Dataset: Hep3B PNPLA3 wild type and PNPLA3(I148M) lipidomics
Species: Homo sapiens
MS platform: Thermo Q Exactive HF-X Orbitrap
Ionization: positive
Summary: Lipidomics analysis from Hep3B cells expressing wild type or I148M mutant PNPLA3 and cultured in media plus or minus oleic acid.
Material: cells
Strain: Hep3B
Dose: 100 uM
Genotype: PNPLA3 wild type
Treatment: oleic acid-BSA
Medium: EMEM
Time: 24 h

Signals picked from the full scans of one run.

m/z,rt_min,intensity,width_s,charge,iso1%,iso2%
734.5675,10.51,9.3e5,13,-,-,-
821.5885,10.51,8.7e5,8,-,-,-
709.6907,10.51,7.0e5,11,-,-,-
1679.1301,10.51,5.5e5,4,1,82,-
797.5303,10.53,5.7e6,9,1,45,13
740.5586,10.53,1.3e6,8,-,-,-
748.5106,10.53,1.2e6,25,-,-,-
858.5984,10.53,8.9e5,7,1,56,-
604.5370,10.53,8.1e5,5,-,-,-
750.5649,10.54,2.0e6,15,-,-,-
1567.1145,10.54,1.2e6,4,1,59,45
603.5339,10.54,1.2e6,9,-,-,-
835.5864,10.56,3.4e6,8,1,24,-
873.5497,10.56,3.1e6,6,1,64,-
1500.0961,10.56,1.4e6,7,-,-,-
610.5764,10.56,9.8e5,8,-,-,-
265.2524,10.56,6.0e5,5,-,-,-
890.5746,10.57,7.7e6,6,1,57,19
613.5188,10.57,7.0e6,5,1,45,-
786.5282,10.57,2.9e6,8,1,70,-
1478.1146,10.58,4.2e6,5,1,101,54
703.6669,10.58,3.3e6,10,-,-,-
703.2404,10.58,2.3e6,5,-,-,-
742.5312,10.58,1.8e6,15,1,62,-
639.5328,10.58,1.0e6,10,-,-,-
1429.1275,10.60,4.5e6,8,1,42,15
1460.1230,10.60,1.8e6,11,-,-,-
916.5899,10.60,1.6e6,11,1,44,-
751.5675,10.60,1.1e6,11,-,-,-
703.4808,10.61,3.5e6,11,-,-,-
703.6885,10.61,2.5e6,7,-,-,-
703.4397,10.61,1.9e6,9,1,47,-
703.7297,10.61,1.7e6,10,-,-,-
1065.8487,10.61,1.5e6,6,2,133,-
709.5825,10.61,1.3e6,17,-,-,-
1455.0914,10.61,1.0e6,5,-,-,-
1485.1334,10.61,8.0e5,8,-,-,-
1076.8409,10.63,1.8e6,8,2,112,-
703.4212,10.63,1.6e6,8,2,103,-
1433.1043,10.63,1.2e6,11,1,76,-
723.5491,10.63,1.0e6,6,-,-,-
1410.1543,10.63,1.0e6,6,-,-,-
1073.8273,10.63,7.8e5,5,2,171,-
709.0632,10.64,5.6e6,11,-,-,-
741.5288,10.64,5.5e6,14,-,-,-
1428.1229,10.64,5.1e6,7,-,-,-
704.6501,10.64,4.4e6,11,-,-,-
699.1415,10.64,2.3e6,11,-,-,-
1459.1187,10.64,1.8e6,10,-,-,-
1468.1040,10.64,1.4e6,8,1,68,-
728.5674,10.64,1.1e6,14,-,-,-
563.5044,10.64,8.0e5,11,-,-,-
722.5463,10.66,1.8e6,9,2,127,-
1077.8423,10.66,1.4e6,9,-,-,-
793.5423,10.66,9.4e5,9,-,-,-
742.5617,10.67,6.8e6,8,1,42,-
1445.1262,10.67,5.8e6,7,1,76,43
685.5668,10.67,4.3e6,11,1,39,-
707.5833,10.67,3.4e6,11,-,-,-
391.7771,10.67,1.7e6,14,-,-,-
1461.1231,10.67,9.4e5,6,-,-,-
615.4851,10.67,6.1e5,5,-,-,-
518.4930,10.69,6.8e6,4,1,36,-
698.1489,10.69,5.9e6,11,-,-,-
812.5434,10.69,5.6e6,8,1,45,-
536.5040,10.69,5.6e6,5,1,43,-
376.3953,10.69,3.6e6,4,-,-,-
569.5418,10.69,3.5e6,6,-,-,-
710.0774,10.69,2.7e6,9,-,-,-
1531.1163,10.69,1.9e6,5,1,74,-
777.5828,10.69,1.8e6,12,-,-,-
710.5825,10.69,1.0e6,7,-,-,-
661.5284,10.70,3.6e6,6,-,-,-
836.5437,10.70,1.9e6,11,-,-,-
805.5560,10.70,1.3e6,5,-,-,-
766.5711,10.70,1.0e6,8,-,-,-
313.3205,10.70,8.6e5,4,-,-,-
665.6556,10.72,5.9e6,8,1,57,16
667.6141,10.72,5.0e6,10,1,48,-
844.5252,10.72,3.8e6,7,1,52,-
729.6609,10.72,2.3e6,6,1,50,-
745.6554,10.72,2.0e6,6,-,-,-
779.5395,10.72,1.9e6,10,-,-,-
850.6040,10.72,1.8e6,6,-,-,-
558.4850,10.72,1.4e6,6,-,-,-
1548.1197,10.72,1.1e6,5,1,86,-
201.6437,10.72,1.1e6,12,-,-,-
1588.1300,10.72,9.4e5,6,-,-,-
628.4977,10.72,9.2e5,8,-,-,-
692.5228,10.72,8.3e5,6,-,-,-
799.9141,10.73,3.5e6,8,-,-,-
813.3088,10.73,3.5e6,7,-,-,-
776.5807,10.73,3.4e6,8,-,-,-
702.6521,10.73,3.2e6,11,-,-,-
800.9050,10.73,1.8e6,6,-,-,-
1562.1132,10.73,1.8e6,5,1,69,-
821.5876,10.73,1.4e6,20,-,-,-
201.8942,10.73,8.2e5,5,-,-,-
699.6045,10.73,7.7e5,7,-,-,-
908.6161,10.75,2.3e6,7,1,53,-
1589.1354,10.75,1.8e6,8,-,-,-
814.3225,10.75,1.6e6,6,-,-,-
227.0701,10.75,1.1e6,257,-,-,-
806.4803,10.76,4.1e6,11,1,57,-
806.4551,10.76,1.7e6,8,-,-,-
1536.1563,10.76,1.2e6,9,-,-,-
1544.2100,10.76,1.1e6,4,-,-,-
818.5921,10.76,8.2e5,9,-,-,-
760.6285,10.78,6.6e6,8,1,37,-
1638.1457,10.78,4.4e6,10,1,100,62
1409.1049,10.78,4.2e6,6,1,80,32
806.4979,10.78,3.2e6,7,-,-,-
201.6385,10.78,1.1e6,12,-,-,-
201.8895,10.78,7.5e5,7,-,-,-
798.5281,10.79,2.5e6,10,1,48,-
689.5597,10.79,8.9e5,6,-,-,-
706.4795,10.81,5.1e6,9,-,-,-
744.4952,10.81,4.1e6,9,1,43,-
712.5450,10.81,1.2e6,7,-,-,-
737.6396,10.82,6.0e6,11,-,-,-
707.5990,10.82,3.7e6,6,-,-,-
214.4266,10.82,2.3e6,13,-,-,-
208.1424,10.82,1.1e6,9,-,-,-
1462.0828,10.82,1.0e6,8,-,-,-
722.5529,10.84,2.6e6,8,-,-,-
858.5995,10.84,2.4e6,10,1,58,-
751.5725,10.84,1.5e6,8,-,-,-
706.1827,10.84,1.4e6,5,-,-,-
750.5747,10.84,1.0e6,8,-,-,-
701.0833,10.85,4.4e6,9,-,-,-
712.0563,10.85,4.3e6,8,-,-,-
839.6486,10.85,2.4e6,8,-,-,-
825.6095,10.85,2.4e6,8,-,-,-
1664.1607,10.85,2.4e6,7,1,126,65
714.5059,10.85,2.2e6,10,-,-,-
702.0728,10.85,1.9e6,8,-,-,-
713.0726,10.85,1.9e6,8,-,-,-
870.5402,10.85,1.6e6,12,-,-,-
840.6671,10.85,1.6e6,5,-,-,-
1488.0977,10.85,1.3e6,13,1,100,-
826.5991,10.85,1.3e6,8,-,-,-
832.5105,10.87,2.4e6,6,-,-,-
683.6080,10.87,1.2e6,10,-,-,-
208.1476,10.87,1.1e6,8,-,-,-
227.0699,10.87,9.1e5,6,-,-,-
1564.1313,10.88,5.2e6,8,1,120,-
770.5074,10.88,2.1e6,22,1,52,-
1596.0990,10.89,6.0e6,5,1,90,48
786.5023,10.89,5.4e6,8,1,41,-
1570.0832,10.89,2.3e6,5,1,124,-
770.7341,10.89,1.1e6,4,-,-,-
682.5601,10.91,6.0e6,5,1,37,-
1622.1144,10.91,2.8e6,12,-,-,-
520.5087,10.91,2.7e6,6,-,-,-
601.5181,10.91,2.4e6,4,-,-,-
878.5735,10.91,1.9e6,5,-,-,-
658.5081,10.91,1.4e6,4,-,-,-
1624.1229,10.92,1.4e6,10,-,-,-
653.5464,10.95,2.3e6,10,1,55,-
930.6018,10.97,3.4e6,11,1,48,-
1544.0636,10.97,1.3e6,6,1,145,-
812.5173,10.98,7.4e6,9,1,48,-
731.5959,10.98,6.4e6,10,-,-,-
664.4912,10.98,4.6e6,8,1,28,-
1623.1189,10.98,2.6e6,11,-,-,-
1917.3498,10.98,1.5e6,4,-,-,-
1917.8485,10.98,1.5e6,4,-,-,-
790.9400,10.98,1.3e6,5,-,-,-
726.7930,11.00,5.1e6,5,-,-,-
738.3807,11.00,4.9e6,10,-,-,-
797.0728,11.00,3.6e6,8,-,-,-
784.0806,11.00,3.4e6,6,-,-,-
727.7845,11.00,2.1e6,19,-,-,-
1603.0519,11.00,1.7e6,6,-,-,-
1494.1086,11.00,1.5e6,10,-,-,-
523.4716,11.00,1.2e6,5,-,-,-
627.5339,11.01,6.4e6,8,1,43,-
887.5622,11.01,2.6e6,7,1,56,-
1947.3505,11.01,1.6e6,5,-,-,-
732.4922,11.03,6.8e6,17,-,-,-
911.5642,11.04,5.7e6,5,1,54,-
1701.0958,11.04,2.2e6,4,1,72,-
814.5275,11.04,1.3e6,8,-,-,-
214.4262,11.06,3.6e6,8,-,-,-
732.4540,11.06,3.5e6,23,-,-,-
732.6742,11.06,2.6e6,10,-,-,-
732.7173,11.06,1.4e6,5,-,-,-
678.5431,11.08,5.1e6,11,1,40,-
794.5670,11.08,2.0e6,4,-,-,-
1488.0967,11.08,1.6e6,7,1,122,-
302.7920,11.08,1.5e6,44,-,-,-
1423.0566,11.10,2.6e6,8,-,-,-
884.6144,11.10,2.6e6,12,-,-,-
804.5501,11.11,7.7e6,9,1,42,-
1538.1067,11.11,1.7e6,8,1,117,-
1564.1295,11.13,6.1e6,9,1,90,-
214.4222,11.13,3.9e6,17,-,-,-
858.6016,11.13,1.3e6,12,-,-,-
854.5744,11.14,7.3e6,7,1,42,-
717.5887,11.14,3.6e6,13,-,-,-
